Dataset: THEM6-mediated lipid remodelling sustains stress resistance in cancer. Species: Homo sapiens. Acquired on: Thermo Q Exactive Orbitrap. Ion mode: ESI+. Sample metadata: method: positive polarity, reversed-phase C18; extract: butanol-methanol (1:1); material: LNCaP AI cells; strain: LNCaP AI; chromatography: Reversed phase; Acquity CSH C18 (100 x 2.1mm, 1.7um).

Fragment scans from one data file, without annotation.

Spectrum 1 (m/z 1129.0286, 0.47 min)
(441.271,100)
(485.294,93)
(529.323,76)
(540.706,58)
(547.339,86)
(634.392,65)
(677.042,62)
(767.472,68)
(793.458,57)
(897.525,68)
(898.554,99)
(899.558,81)
(986.613,93)
(1005.615,59)
(1030.627,85)
(1048.663,68)
(1092.684,74)
(1118.694,82)

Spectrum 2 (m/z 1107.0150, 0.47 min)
(415.256,91)
(441.273,73)
(459.281,78)
(502.322,60)
(529.326,73)
(547.337,63)
(678.433,77)
(679.436,65)
(722.459,73)
(731.877,55)
(855.525,88)
(898.563,96)
(899.551,100)
(942.588,71)
(943.587,66)
(986.611,95)
(1048.662,76)

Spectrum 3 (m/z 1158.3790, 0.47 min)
(414.270,59)
(415.256,61)
(441.269,100)
(458.296,67)
(628.414,58)
(635.389,62)
(678.427,66)
(687.959,59)
(722.448,54)
(869.091,61)
(942.581,99)
(987.598,60)
(1074.668,95)
(1075.644,82)
(1092.673,83)

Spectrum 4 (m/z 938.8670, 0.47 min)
(415.255,49)
(441.271,100)
(442.274,36)
(458.297,46)
(459.286,52)
(503.307,57)
(573.350,49)
(606.375,42)
(679.417,53)
(680.399,36)
(722.454,45)
(766.486,44)
(784.488,49)
(828.520,37)
(854.533,47)
(855.531,54)
(872.543,41)
(881.046,46)

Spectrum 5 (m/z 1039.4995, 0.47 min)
(441.271,100)
(468.603,72)
(604.627,69)
(635.396,85)
(683.267,80)
(720.266,71)

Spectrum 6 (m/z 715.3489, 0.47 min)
(415.258,94)
(441.271,95)
(459.282,100)
(503.308,64)
(547.332,70)
(564.355,72)
(679.247,71)

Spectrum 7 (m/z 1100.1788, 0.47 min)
(441.270,100)
(485.298,43)
(529.322,39)
(573.349,47)
(591.367,35)
(634.410,38)
(662.407,34)
(705.427,36)
(767.472,34)
(810.506,42)
(855.524,35)
(899.557,47)
(943.588,52)
(986.617,41)
(987.607,36)
(1030.646,43)
(1040.147,41)
(1074.664,82)

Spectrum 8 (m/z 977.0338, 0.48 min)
(414.273,29)
(415.255,38)
(441.271,100)
(459.282,29)
(485.298,39)
(503.309,35)
(590.377,33)
(635.392,39)
(652.406,31)
(679.430,29)
(682.712,33)
(749.451,31)
(766.469,30)
(767.464,36)
(810.506,29)
(872.526,31)
(942.584,40)
(960.596,57)

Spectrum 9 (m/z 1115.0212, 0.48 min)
(414.269,22)
(441.273,100)
(485.297,43)
(502.320,36)
(529.324,32)
(546.353,31)
(617.380,24)
(634.404,28)
(685.173,21)
(696.439,28)
(749.461,26)
(766.478,27)
(767.482,26)
(855.529,26)
(900.556,32)
(1030.640,43)
(1048.654,31)
(1082.595,23)

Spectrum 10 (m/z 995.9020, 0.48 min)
(414.271,65)
(415.253,55)
(432.282,50)
(441.271,62)
(458.301,100)
(459.281,83)
(485.302,77)
(487.310,64)
(564.101,59)
(590.379,67)
(608.394,54)
(617.376,63)
(635.385,64)
(678.443,61)
(766.479,63)
(810.515,68)
(837.520,58)
(855.525,66)

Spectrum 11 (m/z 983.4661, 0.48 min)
(415.257,44)
(441.271,100)
(459.282,48)
(485.297,40)
(562.349,28)
(573.346,32)
(590.378,29)
(591.371,27)
(634.405,29)
(679.422,26)
(723.445,31)
(749.457,25)
(766.477,26)
(767.470,42)
(855.516,35)
(942.588,44)
(943.581,27)
(960.592,47)

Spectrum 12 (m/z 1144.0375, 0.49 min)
(414.274,54)
(429.029,56)
(590.375,49)
(591.361,61)
(624.180,54)
(820.732,62)
(1058.411,58)
(1144.029,100)
